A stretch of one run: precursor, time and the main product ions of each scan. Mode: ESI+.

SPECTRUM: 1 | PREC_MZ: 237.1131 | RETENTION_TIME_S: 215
#Peak m/z	RA
97.064	34
117.059	27
120.040	28
121.063	57
121.100	23
124.085	24
126.973	23
135.114	31
137.073	64
144.061	23
149.074	64
157.010	23
172.994	24
174.089	36
177.007	25
177.097	44
179.066	40
179.111	25
181.020	28
191.118	361
192.124	72
193.122	30
193.995	28
196.006	23
208.075	30
213.069	27
221.153	23
237.116	999
END

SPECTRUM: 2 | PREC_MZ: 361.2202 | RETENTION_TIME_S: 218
#Peak m/z	RA
99.045	104
121.099	104
123.079	240
141.920	98
180.070	116
183.118	107
184.942	98
184.963	166
191.113	116
196.991	127
203.110	127
205.119	101
221.116	101
241.071	104
245.149	110
251.121	175
261.006	136
262.116	113
285.118	116
301.107	107
316.140	107
324.078	139
329.219	151
331.127	107
356.278	136
359.135	116
359.179	119
361.221	999
END

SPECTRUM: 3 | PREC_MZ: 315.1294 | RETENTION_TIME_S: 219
#Peak m/z	RA
132.081	100
154.062	79
168.081	80
184.099	138
186.988	79
188.073	159
199.089	90
199.125	178
226.113	172
227.117	511
228.127	151
238.103	79
243.062	660
255.112	246
255.192	82
263.120	77
269.128	503
286.133	85
287.139	999
288.139	124
293.893	84
297.089	77
297.126	783
298.124	159
299.046	80
299.121	97
313.166	102
313.215	82
END

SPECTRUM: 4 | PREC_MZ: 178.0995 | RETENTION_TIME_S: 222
#Peak m/z	RA
81.069	24
83.083	41
85.063	42
94.996	38
97.099	86
101.098	43
105.071	35
117.069	30
125.101	66
132.009	71
142.121	75
160.077	20
163.125	44
178.102	999
END

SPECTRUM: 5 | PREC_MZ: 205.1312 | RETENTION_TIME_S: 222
#Peak m/z	RA
98.989	137
99.002	111
107.051	140
118.048	119
137.017	101
145.069	180
145.101	176
150.104	133
152.124	122
163.113	140
178.123	481
181.126	90
183.063	151
187.111	111
194.072	111
205.129	999
END

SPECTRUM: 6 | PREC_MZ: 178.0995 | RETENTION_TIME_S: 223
#Peak m/z	RA
83.084	79
88.006	100
100.076	64
105.035	49
108.015	70
124.045	96
125.094	186
133.060	70
142.127	58
147.045	55
151.111	90
154.992	47
155.934	53
170.014	98
176.074	60
178.101	999
END

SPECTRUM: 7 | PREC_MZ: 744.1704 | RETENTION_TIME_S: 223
#Peak m/z	RA
124.043	209
187.087	313
193.102	268
215.084	227
216.992	218
227.016	272
241.102	300
270.112	404
311.055	295
321.011	204
323.002	381
324.042	277
363.213	204
379.051	209
385.197	781
386.206	490
397.065	295
403.211	340
421.052	272
471.125	204
584.147	209
598.228	218
607.118	404
608.123	413
609.117	427
714.586	209
726.167	286
744.170	999
END

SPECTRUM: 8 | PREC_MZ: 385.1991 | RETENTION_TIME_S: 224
#Peak m/z	RA
76.075	138
84.081	138
110.063	138
147.124	150
149.016	181
164.092	150
185.129	142
195.112	177
211.084	181
211.112	157
215.133	153
223.072	150
238.107	208
239.116	216
255.117	173
271.019	153
299.138	177
302.113	145
302.972	157
303.181	145
341.118	315
348.184	157
360.253	145
367.138	208
376.114	169
383.203	401
383.252	307
385.197	999
END

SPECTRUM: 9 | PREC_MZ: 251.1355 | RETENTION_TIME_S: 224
#Peak m/z	RA
84.079	123
86.058	132
92.049	102
97.068	105
109.064	102
111.984	156
114.059	99
120.045	381
123.078	99
137.061	999
138.069	159
142.011	120
149.003	168
159.114	105
174.140	108
179.074	135
205.076	108
205.136	162
209.044	102
211.083	174
215.107	183
216.154	105
232.108	117
233.099	171
233.129	150
234.116	105
235.087	129
241.163	117
END

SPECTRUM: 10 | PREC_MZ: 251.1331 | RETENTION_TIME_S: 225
#Peak m/z	RA
95.086	130
97.062	122
109.062	145
116.073	98
117.071	122
120.042	71
121.062	106
123.042	291
137.058	594
138.063	126
147.046	189
149.072	87
158.112	118
159.093	90
163.088	193
163.121	138
189.091	149
191.110	260
205.135	417
206.125	110
208.078	83
210.969	173
211.065	209
215.101	145
223.077	98
232.127	122
233.119	999
234.136	106
END

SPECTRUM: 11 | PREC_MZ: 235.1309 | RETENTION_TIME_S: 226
#Peak m/z	RA
93.071	55
121.064	130
143.019	87
143.038	178
145.063	178
159.111	130
174.039	194
182.099	217
187.988	118
188.077	126
197.062	217
201.974	91
202.042	170
207.058	142
210.955	138
215.103	118
216.108	111
221.150	182
235.129	999
END

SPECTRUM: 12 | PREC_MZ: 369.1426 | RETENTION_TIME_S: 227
#Peak m/z	RA
105.067	33
137.057	36
149.140	36
153.016	50
165.091	35
173.815	32
174.068	34
175.092	47
194.126	44
195.104	53
199.109	31
205.087	31
223.090	35
239.979	44
245.140	39
253.059	34
254.115	35
265.100	42
279.112	70
291.023	33
293.689	32
297.127	51
298.184	39
323.099	855
324.101	86
367.171	55
367.209	94
369.144	999
END

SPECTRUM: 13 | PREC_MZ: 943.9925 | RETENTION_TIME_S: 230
#Peak m/z	RA
173.126	152
271.199	127
281.031	131
294.960	131
309.780	134
315.175	127
362.971	141
375.209	138
383.122	145
416.813	159
438.246	134
496.977	138
497.108	159
503.302	169
504.572	141
510.838	145
585.070	131
676.264	173
697.073	141
715.865	141
768.246	134
786.247	134
819.919	166
855.617	159
906.245	166
926.438	155
933.445	155
943.985	999
END

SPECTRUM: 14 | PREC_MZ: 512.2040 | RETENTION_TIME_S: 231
#Peak m/z	RA
173.106	164
178.076	111
179.107	150
212.095	109
214.105	123
217.102	120
237.112	159
249.039	139
252.112	111
262.999	107
269.129	132
273.127	293
279.154	107
301.117	118
311.148	114
324.089	125
357.148	175
367.013	114
370.153	164
393.164	166
411.201	107
452.179	107
466.196	257
494.190	640
495.202	209
509.264	132
510.220	134
512.206	999
END

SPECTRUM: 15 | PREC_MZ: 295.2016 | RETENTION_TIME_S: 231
#Peak m/z	RA
84.081	136
130.979	125
132.079	141
136.040	116
139.075	133
141.092	105
150.128	153
180.074	108
180.135	113
183.148	113
184.043	93
191.041	96
192.055	102
201.224	96
218.088	113
219.183	150
225.038	102
234.183	164
235.095	110
235.143	147
235.791	102
237.015	99
249.061	122
250.173	102
252.213	127
293.169	218
293.215	181
295.200	999
END

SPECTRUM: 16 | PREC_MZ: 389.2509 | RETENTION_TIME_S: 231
#Peak m/z	RA
83.084	51
122.097	46
131.086	41
142.017	43
146.111	39
152.106	44
155.095	47
157.058	121
158.067	70
163.064	44
193.139	41
227.141	123
228.140	41
235.075	45
247.075	48
262.819	41
277.142	38
319.110	40
331.197	55
333.202	45
344.151	47
347.104	44
348.017	44
354.102	60
372.205	43
377.745	58
387.174	57
389.251	999
END

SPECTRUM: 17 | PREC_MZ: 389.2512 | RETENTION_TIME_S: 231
#Peak m/z	RA
76.999	28
97.066	27
98.994	46
121.109	39
139.116	33
149.100	34
157.063	139
165.060	40
175.077	37
179.102	31
185.113	30
189.047	35
192.065	37
195.141	37
211.100	41
219.063	38
238.041	30
253.128	39
257.101	46
265.088	32
268.087	27
301.152	53
318.072	28
342.108	34
371.212	44
387.195	50
387.242	55
389.250	999
END

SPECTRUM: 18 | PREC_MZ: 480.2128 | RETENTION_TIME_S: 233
#Peak m/z	RA
128.964	75
171.104	84
177.129	80
203.119	79
211.154	131
218.119	73
225.105	80
233.075	95
252.156	75
253.096	75
267.184	91
285.121	195
290.094	80
299.131	75
304.063	79
318.168	97
329.148	90
364.161	188
374.175	115
379.191	91
392.197	343
420.110	166
441.908	75
452.220	530
453.217	137
463.323	82
478.209	91
480.217	999
END

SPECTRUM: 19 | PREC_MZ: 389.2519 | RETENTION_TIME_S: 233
#Peak m/z	RA
112.111	61
113.059	42
137.096	39
140.141	100
147.081	38
151.111	53
155.110	58
179.102	69
195.112	52
198.154	39
201.014	48
201.085	53
201.125	44
202.013	77
205.136	53
225.115	53
252.986	73
258.126	50
267.074	38
273.119	41
289.168	56
292.995	59
297.051	38
313.204	45
335.167	61
365.073	44
387.237	163
389.251	999
END

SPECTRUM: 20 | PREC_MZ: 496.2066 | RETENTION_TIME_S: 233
#Peak m/z	RA
136.083	54
152.073	66
162.058	58
166.085	117
174.091	56
185.124	60
194.085	60
200.094	88
225.080	62
226.083	67
228.089	180
241.112	60
243.113	136
255.113	89
256.114	57
285.122	260
301.119	221
302.125	193
303.090	55
303.132	999
304.137	192
332.146	60
334.011	52
435.765	52
493.210	52
493.236	59
494.196	245
496.211	92
END

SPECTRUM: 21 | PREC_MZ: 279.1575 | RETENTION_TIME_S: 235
#Peak m/z	RA
95.086	37
97.067	52
121.103	48
134.068	38
134.102	33
137.062	61
141.087	47
149.023	51
153.054	31
157.956	36
159.062	47
161.019	38
163.072	52
175.074	28
175.151	38
202.092	43
203.102	62
204.105	75
206.170	42
221.032	35
221.114	160
223.116	34
255.102	43
261.114	37
262.149	30
263.122	33
277.138	64
279.158	999
END

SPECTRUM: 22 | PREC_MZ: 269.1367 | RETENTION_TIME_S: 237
#Peak m/z	RA
80.951	51
83.086	112
98.977	97
106.040	93
111.046	57
113.959	71
128.021	99
140.102	68
142.074	79
150.054	55
163.078	86
163.142	64
165.128	73
189.001	84
193.122	66
206.109	95
206.134	53
208.926	79
214.036	75
216.105	53
225.109	123
226.102	57
226.189	53
240.957	99
246.153	75
253.183	53
263.123	73
269.134	999
END

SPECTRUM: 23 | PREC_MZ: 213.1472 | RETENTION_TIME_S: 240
#Peak m/z	RA
79.053	35
89.060	79
97.099	77
114.089	54
123.081	128
134.960	58
135.083	83
137.095	83
149.935	68
166.123	110
177.125	62
177.847	33
181.120	44
181.165	79
191.003	54
198.188	73
200.087	72
213.147	999
END

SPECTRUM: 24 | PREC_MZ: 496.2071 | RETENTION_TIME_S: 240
#Peak m/z	RA
123.041	155
124.074	191
136.074	210
166.085	315
171.096	227
177.106	158
194.080	204
240.089	184
242.108	214
243.112	496
244.119	299
255.117	394
271.092	200
284.116	214
285.121	891
286.125	220
299.142	197
301.117	506
302.117	250
303.135	999
304.140	358
318.157	220
328.090	155
478.204	273
479.192	171
494.194	526
494.313	184
496.207	536
END

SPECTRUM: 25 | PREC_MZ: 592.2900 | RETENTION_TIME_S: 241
#Peak m/z	RA
104.108	258
133.087	338
157.103	160
184.072	449
185.080	244
223.120	178
231.058	160
246.987	186
259.096	209
269.140	164
337.024	266
350.237	155
375.068	169
439.458	178
466.186	200
467.653	186
473.251	178
484.003	178
501.276	160
503.200	235
532.268	409
557.260	235
573.540	169
582.113	169
589.292	351
589.718	173
590.300	200
592.289	999
END

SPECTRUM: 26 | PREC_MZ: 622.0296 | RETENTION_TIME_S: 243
#Peak m/z	RA
160.080	22
184.072	43
204.221	24
226.979	24
227.925	31
228.918	28
230.075	27
244.921	29
245.935	85
246.937	29
247.935	38
248.915	27
255.216	24
263.062	28
267.941	34
289.946	36
290.924	46
295.155	23
321.264	25
345.133	32
351.958	24
477.990	63
540.003	124
550.646	28
558.022	37
607.316	25
619.237	145
622.031	999
END

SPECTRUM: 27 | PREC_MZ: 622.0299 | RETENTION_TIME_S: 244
#Peak m/z	RA
129.026	42
172.063	37
204.968	57
205.092	36
213.045	48
223.933	42
224.985	37
225.086	36
227.925	56
246.921	47
279.114	39
288.932	42
329.954	55
331.956	103
334.127	58
344.104	41
351.960	41
393.974	113
395.183	36
409.126	41
413.977	49
476.006	53
526.326	42
540.005	77
558.024	38
607.234	50
620.173	56
622.029	999
END

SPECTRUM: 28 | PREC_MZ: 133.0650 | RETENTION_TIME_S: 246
#Peak m/z	RA
79.054	122
81.067	33
86.096	101
105.072	93
107.084	28
113.963	47
122.038	31
123.083	28
133.065	999
END

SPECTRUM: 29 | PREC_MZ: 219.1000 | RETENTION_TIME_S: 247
#Peak m/z	RA
107.083	77
121.099	84
123.023	87
129.071	63
131.057	96
133.069	77
134.170	84
135.057	94
136.932	84
148.124	42
151.035	115
152.942	61
154.129	80
161.141	124
165.876	47
173.136	112
176.988	75
187.012	80
195.032	28
210.152	115
219.101	999
END

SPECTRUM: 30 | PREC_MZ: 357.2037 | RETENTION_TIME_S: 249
#Peak m/z	RA
85.085	64
123.120	99
131.000	58
145.100	89
146.060	52
151.073	66
165.008	54
172.959	58
185.004	70
185.132	60
186.143	72
207.900	66
212.104	64
213.104	77
221.114	52
223.128	64
253.197	97
260.131	58
261.067	64
267.079	64
271.204	64
288.158	79
311.202	56
319.867	62
321.151	66
321.172	64
355.210	108
357.202	999
END

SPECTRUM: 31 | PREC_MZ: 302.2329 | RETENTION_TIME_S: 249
#Peak m/z	RA
85.030	354
113.059	86
150.136	102
153.106	93
159.095	86
172.107	93
177.148	84
183.116	105
191.137	93
191.180	84
197.070	116
209.174	79
210.095	86
223.101	112
225.141	84
235.018	112
238.165	82
243.169	100
246.183	102
256.916	82
265.195	114
272.205	121
280.937	95
281.058	88
282.105	82
283.128	123
300.214	95
302.237	999
END

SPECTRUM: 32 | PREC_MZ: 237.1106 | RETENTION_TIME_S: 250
#Peak m/z	RA
95.069	40
121.062	70
122.048	38
131.007	58
131.085	79
135.114	57
137.961	48
139.110	100
143.001	69
144.970	65
146.111	45
153.002	57
159.118	57
161.099	38
163.113	67
169.040	38
175.143	45
177.092	43
179.069	40
179.114	55
181.086	57
197.072	55
198.990	64
214.999	57
219.181	46
226.075	43
233.055	52
237.110	999
END

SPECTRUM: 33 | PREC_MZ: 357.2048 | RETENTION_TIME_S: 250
#Peak m/z	RA
95.086	124
97.032	160
109.067	131
121.063	124
136.079	121
137.071	118
171.102	147
177.032	121
177.090	121
181.086	124
183.104	157
206.075	131
207.102	121
224.813	144
229.113	131
245.063	128
283.114	206
283.189	144
285.184	134
297.045	121
299.105	138
304.108	124
325.142	197
341.105	170
353.869	121
355.133	144
355.266	128
357.205	999
END

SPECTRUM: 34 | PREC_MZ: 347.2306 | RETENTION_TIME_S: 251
#Peak m/z	RA
126.973	68
170.084	103
170.997	110
181.082	99
184.114	71
190.038	71
213.104	93
227.119	142
241.101	263
242.149	68
247.134	71
253.192	78
255.112	266
256.098	103
256.143	81
281.072	75
283.106	425
284.110	171
301.158	68
315.135	880
316.138	228
318.170	91
318.662	84
327.167	84
330.126	91
336.167	154
345.179	65
347.233	999
END

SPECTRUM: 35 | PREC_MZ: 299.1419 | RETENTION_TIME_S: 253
#Peak m/z	RA
76.095	161
85.028	187
112.076	178
121.069	191
125.061	152
142.082	182
151.079	195
165.073	204
167.072	226
170.096	200
172.035	143
179.071	443
183.095	143
191.024	174
195.043	156
221.116	374
224.092	161
225.071	195
225.100	248
227.118	217
230.118	156
238.139	148
239.132	304
279.194	143
281.131	274
281.175	200
288.131	187
299.139	999
END

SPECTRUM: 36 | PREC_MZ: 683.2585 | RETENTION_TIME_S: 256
#Peak m/z	RA
129.104	115
152.071	110
162.093	94
163.056	101
164.094	112
190.087	235
199.090	109
215.088	150
256.114	131
269.130	94
271.142	160
284.118	109
299.143	999
300.140	188
313.114	140
315.100	184
317.108	144
333.106	134
333.146	287
429.165	430
430.171	197
461.155	183
479.170	290
511.205	161
529.212	166
629.236	95
681.276	263
683.250	417
END

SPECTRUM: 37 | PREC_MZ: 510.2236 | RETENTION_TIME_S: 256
#Peak m/z	RA
152.069	369
210.131	242
211.095	157
226.101	153
256.120	171
269.934	212
287.147	205
295.107	216
309.177	153
316.164	149
330.160	306
335.152	153
335.251	194
346.172	179
354.001	179
356.132	157
390.185	294
395.142	153
414.324	190
416.173	220
447.264	168
450.218	362
474.161	149
482.244	157
490.214	157
490.287	171
495.087	168
510.220	999
END

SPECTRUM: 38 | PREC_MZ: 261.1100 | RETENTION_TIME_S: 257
#Peak m/z	RA
90.063	48
123.075	40
129.090	17
141.044	60
145.063	109
150.064	52
151.078	61
152.086	66
168.992	66
175.005	74
183.104	64
185.098	51
198.056	61
199.070	35
199.112	51
201.007	34
207.174	49
218.131	91
225.076	63
225.109	48
225.150	64
241.290	61
254.875	35
257.067	51
261.111	999
END

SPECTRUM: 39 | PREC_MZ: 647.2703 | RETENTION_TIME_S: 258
#Peak m/z	RA
160.076	195
198.088	249
236.948	188
238.124	184
240.084	382
243.119	216
253.093	415
255.107	285
261.224	170
271.110	224
271.140	173
272.125	170
280.962	289
283.111	191
283.149	184
288.139	260
299.139	999
300.135	188
313.113	599
314.126	238
327.130	281
329.110	195
329.150	289
331.131	195
616.288	195
629.261	346
645.089	195
647.267	978
END

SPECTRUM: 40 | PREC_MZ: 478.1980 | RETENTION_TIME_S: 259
#Peak m/z	RA
133.087	84
137.096	92
137.129	102
145.104	86
171.099	110
211.086	84
251.120	88
276.103	98
287.760	96
297.110	136
301.120	118
318.157	168
319.147	92
345.081	112
345.212	86
346.152	144
353.097	94
355.150	104
362.188	100
377.167	174
391.193	130
406.186	88
450.216	208
454.662	92
459.291	86
460.188	98
476.192	166
478.201	999
END

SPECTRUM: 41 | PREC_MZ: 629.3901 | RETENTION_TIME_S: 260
#Peak m/z	RA
120.079	101
141.017	254
145.104	101
147.116	142
161.135	229
185.129	97
187.147	154
197.133	95
213.166	98
225.156	97
251.181	164
255.206	101
273.219	97
281.230	95
339.277	109
363.309	285
381.315	999
382.307	266
383.312	109
399.327	772
400.342	151
417.335	355
480.216	106
557.347	405
558.347	219
575.363	673
576.360	214
593.375	292
END

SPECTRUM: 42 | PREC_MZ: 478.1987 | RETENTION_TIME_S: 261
#Peak m/z	RA
86.097	123
95.083	179
127.104	88
133.102	116
141.093	93
147.080	160
155.110	93
159.081	88
166.079	88
192.064	86
226.107	112
247.120	102
275.120	93
285.130	163
300.117	91
303.128	102
306.203	205
332.144	88
374.159	93
374.195	93
377.877	98
390.178	130
404.197	167
417.179	102
450.189	139
451.217	118
456.923	107
478.195	999
END

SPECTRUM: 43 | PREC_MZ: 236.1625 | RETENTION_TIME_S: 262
#Peak m/z	RA
79.055	133
105.037	346
108.058	313
113.940	280
128.055	80
131.027	267
133.960	173
134.988	193
135.116	213
146.018	160
149.094	207
157.016	253
160.080	213
160.993	213
162.993	233
169.064	107
169.082	253
173.008	200
179.111	353
191.118	153
198.989	493
204.110	200
219.165	207
236.164	999
END

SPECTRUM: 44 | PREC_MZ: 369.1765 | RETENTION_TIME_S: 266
#Peak m/z	RA
91.053	99
107.087	87
131.086	90
151.110	90
155.110	110
157.098	137
167.071	90
170.085	94
173.135	125
178.889	92
197.114	114
197.136	168
211.146	90
213.159	370
214.992	128
217.039	85
239.032	96
244.191	94
253.196	999
255.204	90
271.208	237
345.107	96
350.899	107
351.169	255
352.178	99
353.246	90
367.170	155
367.215	255
END

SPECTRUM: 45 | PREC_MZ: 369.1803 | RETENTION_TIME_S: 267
#Peak m/z	RA
84.080	141
105.069	173
112.047	131
123.082	420
129.090	173
145.050	317
147.034	150
157.103	269
197.130	579
203.101	141
209.114	157
211.147	160
227.183	150
251.124	144
253.197	954
271.205	301
311.133	163
315.165	256
316.216	160
331.192	141
340.120	141
349.207	144
351.163	218
351.661	166
352.159	131
367.198	272
367.241	173
369.184	999
END

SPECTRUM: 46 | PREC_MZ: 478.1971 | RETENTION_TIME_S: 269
#Peak m/z	RA
123.117	72
138.051	81
156.105	78
163.113	78
164.077	88
166.090	70
215.145	72
225.006	72
238.083	86
247.990	70
255.108	85
263.086	72
266.079	133
283.105	81
284.107	125
297.122	133
301.129	76
313.139	70
313.208	70
317.134	88
317.169	67
318.167	70
418.168	81
432.161	73
434.169	68
450.199	129
462.280	80
478.199	999
END

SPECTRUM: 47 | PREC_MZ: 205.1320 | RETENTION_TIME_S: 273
#Peak m/z	RA
111.115	55
118.024	121
131.000	47
140.989	78
143.994	88
144.992	78
145.989	33
147.061	64
147.074	76
147.121	116
155.119	76
158.118	52
158.994	55
162.005	57
163.024	88
165.983	81
169.090	95
183.100	66
187.150	69
195.139	76
196.135	114
200.988	43
205.132	999
END

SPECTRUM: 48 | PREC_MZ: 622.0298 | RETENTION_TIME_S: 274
#Peak m/z	RA
104.108	35
120.092	35
123.997	31
147.953	39
199.157	31
225.935	37
246.919	51
248.918	52
252.964	31
267.940	102
269.939	56
271.205	34
271.935	32
285.954	34
291.949	46
292.928	40
305.099	42
331.955	32
350.944	55
351.955	52
413.146	33
413.972	78
415.972	38
456.994	32
476.307	34
540.007	96
602.021	55
622.030	999
END

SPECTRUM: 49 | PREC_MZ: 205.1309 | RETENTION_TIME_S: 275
#Peak m/z	RA
132.091	104
145.044	101
145.070	130
145.098	117
147.025	130
151.118	120
155.108	91
183.153	97
187.136	272
193.084	110
203.113	123
205.129	999
END

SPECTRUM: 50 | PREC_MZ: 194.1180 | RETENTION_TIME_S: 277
#Peak m/z	RA
79.051	369
83.049	597
83.943	380
107.074	348
115.966	358
120.093	380
123.038	510
131.000	304
131.084	402
133.102	152
135.159	250
138.061	478
166.133	402
173.028	119
177.093	369
179.131	206
194.120	999
END

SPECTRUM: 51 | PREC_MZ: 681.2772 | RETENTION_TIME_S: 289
#Peak m/z	RA
224.218	162
225.104	275
236.091	169
237.142	152
238.117	205
240.124	173
284.116	353
285.132	176
299.140	999
300.141	434
312.110	169
317.115	141
318.116	141
318.144	159
333.142	162
351.127	138
413.133	145
428.181	176
429.159	826
430.173	420
431.279	141
629.200	173
630.231	148
644.228	148
645.544	201
651.273	187
660.175	222
681.282	290
END

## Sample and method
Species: Homo sapiens
MS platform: maXis 4G
Preparation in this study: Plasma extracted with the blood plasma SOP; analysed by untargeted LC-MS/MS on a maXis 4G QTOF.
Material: blood plasma
Clinical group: healthy
Data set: Nobel twin study blood plasma
MassIVE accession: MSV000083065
